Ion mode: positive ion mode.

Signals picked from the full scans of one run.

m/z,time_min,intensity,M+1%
577.554,15.64,3.9e1,-
678.673,15.64,3.6e1,-
637.647,15.64,3.5e1,-
628.576,15.64,3.0e1,-
661.633,15.64,2.3e1,-
533.492,15.64,2.0e1,-
570.478,15.64,2.0e1,-
650.647,15.65,6.0e1,-
662.643,15.65,4.8e1,-
939.567,15.65,4.4e1,-
686.635,15.65,3.2e1,-
115.964,15.65,2.9e1,-
539.521,15.65,2.7e1,-
141.982,15.66,7.7e1,-
580.575,15.66,6.9e1,-
101.507,15.66,2.8e1,-
527.539,15.66,2.1e1,-
704.697,15.66,2.1e1,-
523.495,15.66,2.1e1,-
933.635,15.66,2.1e1,-
554.562,15.67,6.1e1,-
406.330,15.67,5.7e1,36
338.338,15.67,5.6e1,-
650.660,15.67,3.8e1,-
512.518,15.67,3.5e1,-
656.611,15.67,2.9e1,-
702.666,15.67,2.8e1,-
616.568,15.68,4.6e1,-
496.484,15.68,3.5e1,-
679.673,15.68,2.3e1,-
526.522,15.69,5.2e1,-
670.618,15.69,3.1e1,-
649.643,15.69,2.8e1,-
146.980,15.69,2.5e1,-
568.444,15.69,2.4e1,-
663.644,15.69,2.3e1,-
548.516,15.69,6.3e1,-
605.571,15.69,4.1e1,-
783.557,15.69,3.6e1,-
692.686,15.69,2.6e1,-
645.600,15.69,2.5e1,-
804.530,15.69,2.1e1,-
522.500,15.70,4.5e1,-
520.477,15.70,3.6e1,-
649.630,15.70,3.0e1,-
103.956,15.70,2.2e1,-
365.262,15.71,6.1e1,-
548.511,15.71,5.3e1,-
560.515,15.71,4.3e1,-
581.578,15.71,3.8e1,-
145.954,15.71,3.3e1,-
531.264,15.71,3.2e1,-
575.526,15.71,2.5e1,-
552.542,15.72,8.1e1,-
538.525,15.72,6.8e1,49
782.561,15.72,6.4e1,-
562.525,15.72,5.8e1,-
637.637,15.72,3.8e1,-
494.462,15.72,3.5e1,-
609.619,15.72,3.0e1,-
659.623,15.72,2.7e1,-
675.654,15.72,2.4e1,-
597.612,15.72,2.2e1,-
634.621,15.73,6.3e1,-
540.544,15.73,6.0e1,37
666.672,15.73,3.6e1,-
702.693,15.73,2.8e1,-
589.542,15.73,2.7e1,-
215.123,15.73,2.4e1,-
567.561,15.74,3.8e1,-
657.602,15.74,2.3e1,-
661.642,15.74,2.2e1,-
608.609,15.75,6.3e1,-
783.568,15.75,4.3e1,-
623.622,15.75,3.9e1,-
611.618,15.75,3.1e1,-
651.653,15.75,2.9e1,-
633.412,15.75,2.0e1,-
631.589,15.75,3.7e1,-
603.560,15.75,3.6e1,-
535.497,15.75,3.4e1,-
573.387,15.75,3.1e1,-
601.408,15.75,3.0e1,-
625.635,15.75,2.5e1,-
700.667,15.75,2.4e1,-
601.540,15.75,2.1e1,-
938.591,15.76,6.6e1,43
648.636,15.76,5.3e1,-
539.526,15.76,4.0e1,-
633.609,15.76,3.4e1,-
665.654,15.76,2.6e1,-
527.532,15.76,2.1e1,-
470.469,15.76,2.0e1,-
813.505,15.77,8.4e1,-
618.588,15.77,7.7e1,-
594.586,15.77,7.4e1,-
568.575,15.77,7.0e1,-
471.250,15.77,6.6e1,-
406.327,15.77,5.0e1,-
534.490,15.77,4.9e1,-
